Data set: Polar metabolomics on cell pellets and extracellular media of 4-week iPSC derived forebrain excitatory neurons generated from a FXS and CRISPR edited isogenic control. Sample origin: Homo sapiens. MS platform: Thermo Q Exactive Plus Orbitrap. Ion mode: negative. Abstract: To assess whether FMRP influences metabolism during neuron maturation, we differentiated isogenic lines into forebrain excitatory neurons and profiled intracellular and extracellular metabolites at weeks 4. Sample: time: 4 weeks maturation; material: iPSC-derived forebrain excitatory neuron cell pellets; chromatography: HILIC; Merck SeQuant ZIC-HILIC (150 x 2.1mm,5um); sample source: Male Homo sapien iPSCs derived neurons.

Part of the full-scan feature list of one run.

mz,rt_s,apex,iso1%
136.043,526,4.3e5,-
119.034,526,3.5e5,-
287.050,526,1.4e5,4
136.050,526,1.3e5,-
133.026,526,1.0e5,-
204.088,526,8.1e4,-
98.966,526,7.1e4,-
131.070,526,6.9e4,-
93.000,526,6.7e4,-
117.054,526,6.6e4,-
123.019,526,6.0e4,-
92.024,528,3.4e5,-
122.035,528,3.1e5,-
148.051,528,2.8e5,-
118.040,528,2.8e5,-
120.056,528,2.8e5,-
133.051,528,2.3e5,-
121.051,528,2.3e5,-
157.051,528,2.3e5,-
95.024,528,2.1e5,-
124.050,528,2.0e5,-
105.045,528,2.0e5,-
171.067,528,2.0e5,-
137.035,528,1.9e5,-
110.035,528,1.9e5,-
90.008,528,1.8e5,-
159.067,528,1.7e5,-
175.062,528,1.6e5,-
186.078,528,1.6e5,-
111.019,528,1.3e5,-
125.035,528,1.3e5,-
138.066,528,1.3e5,-
189.078,528,1.2e5,-
162.066,528,1.2e5,-
152.046,528,1.2e5,-
93.008,528,1.2e5,-
96.008,528,1.1e5,-
272.054,528,1.1e5,5
160.051,528,1.0e5,-
108.056,528,9.4e4,-
135.055,528,9.3e4,-
138.030,528,6.9e4,-
151.050,528,6.7e4,-
199.072,528,6.5e4,-
171.006,529,3.7e5,-
80.010,529,6.4e4,-
393.095,530,1.3e5,9
576.162,530,7.8e4,16
334.126,531,2.5e5,15
74.992,531,1.1e5,-
215.067,531,6.1e4,-
178.050,531,5.6e4,-
139.050,532,7.0e4,-
269.089,532,6.5e4,-
191.056,532,6.5e4,-
132.867,532,5.9e4,-
304.061,532,5.7e4,-
91.029,534,4.1e5,-
173.082,534,9.4e4,-
198.078,534,8.6e4,-
103.998,534,8.4e4,-
108.044,534,7.5e4,-
193.071,534,6.7e4,-
187.024,534,5.9e4,-
228.089,534,5.7e4,-
80.964,535,3.3e5,-
195.050,535,1.7e5,-
150.066,535,1.6e5,-
415.077,535,8.2e4,9
498.233,535,5.5e4,23
120.980,536,1.9e5,-
429.059,536,1.5e5,-
103.039,536,1.5e5,-
163.024,536,1.4e5,-
90.970,536,1.3e5,-
111.055,536,1.1e5,-
604.132,536,1.1e5,18
294.083,537,7.9e4,-
175.024,538,1.8e5,-
246.062,538,8.5e4,5
243.099,538,8.0e4,-
328.981,538,6.8e4,-
211.025,538,5.9e4,-
102.969,538,5.8e4,-
192.017,539,4.6e5,-
73.028,539,3.6e5,-
232.010,539,3.5e5,6
487.101,539,2.8e5,-
443.047,539,1.4e5,13
632.101,539,1.3e5,14
251.004,539,9.2e4,-
289.995,539,9.0e4,-
130.061,539,7.4e4,-
372.971,539,6.1e4,12
288.006,540,1.8e5,-
302.534,540,1.1e5,-
177.040,541,1.2e5,-
140.071,541,6.3e4,-
274.105,541,6.3e4,-
127.075,541,6.3e4,-
654.084,541,8.2e4,15
99.007,542,3.1e5,-
165.040,542,2.6e5,-
189.003,542,2.2e5,-
233.078,542,1.9e5,-
136.990,542,1.2e5,-
294.994,542,6.1e4,-
231.998,542,5.8e4,-
496.206,542,5.7e4,32
273.038,542,2.8e5,7
258.039,544,4.4e5,-
85.028,544,3.8e5,-
613.141,544,2.5e5,-
202.072,544,2.1e5,-
203.067,544,2.0e5,-
165.018,544,9.5e4,-
203.019,544,9.3e4,-
280.104,544,5.7e4,-
160.024,545,3.0e5,-
229.083,545,1.2e5,-
172.957,545,1.1e5,-
113.047,545,7.9e4,-
373.030,545,6.9e4,-
217.989,545,6.4e4,-
390.982,545,6.1e4,-
170.081,545,5.5e4,-
260.089,545,1.0e5,5
171.040,547,8.8e4,-
329.988,547,6.9e4,-
614.144,547,6.3e4,-
393.049,547,6.2e4,13
308.006,547,1.0e5,-
91.029,548,1.7e5,-
259.971,548,1.6e5,-
279.030,548,1.0e5,-
130.040,548,1.0e5,-
252.924,548,8.3e4,-
395.064,548,7.4e4,9
290.100,548,7.2e4,-
234.914,548,7.1e4,-
330.953,548,6.7e4,-
409.044,548,6.2e4,-
281.031,548,5.9e4,-
185.027,548,5.5e4,-
314.881,548,9.3e4,-
288.997,548,7.3e4,-
411.059,548,6.8e4,-
388.066,549,8.7e4,-
207.014,549,6.4e4,-
357.948,550,8.9e4,-
229.012,551,1.2e5,-
298.998,551,1.0e5,-
196.894,551,7.6e4,-
402.995,551,1.3e5,14
275.125,552,3.8e5,14
96.959,552,2.6e5,-
307.008,552,7.0e4,-
131.034,554,4.4e5,-
83.024,554,4.2e5,-
118.040,554,3.6e5,-
148.051,554,3.1e5,-
122.035,554,3.0e5,-
157.051,554,2.7e5,-
171.066,554,2.7e5,-
134.035,554,2.6e5,-
159.066,554,2.6e5,-
120.056,554,2.5e5,-
136.051,554,2.3e5,-
150.066,554,2.1e5,-
133.051,554,2.1e5,-
92.024,554,1.8e5,-
185.081,554,1.1e5,-
108.056,554,6.6e4,-
261.029,554,6.6e4,-
96.055,554,6.4e4,-
228.089,554,6.3e4,-
257.115,554,6.3e4,-
555.866,554,5.9e4,-
115.050,554,5.7e4,-
224.094,554,5.6e4,-
194.936,557,2.2e5,-
219.978,557,2.0e5,-
176.925,557,2.0e5,-
531.920,557,1.2e5,-
335.966,557,6.5e4,-
139.050,557,5.8e4,-
457.889,558,1.7e5,7
167.001,558,6.7e4,-
291.013,559,1.5e5,-
136.961,559,1.4e5,-
194.857,559,7.7e4,-
176.858,559,7.2e4,-
140.034,559,6.3e4,-
198.917,561,2.2e5,-
280.036,561,1.7e5,-
126.030,561,1.0e5,-
433.943,561,8.8e4,-
166.050,561,8.2e4,-
137.103,561,6.6e4,-
255.913,561,5.6e4,-
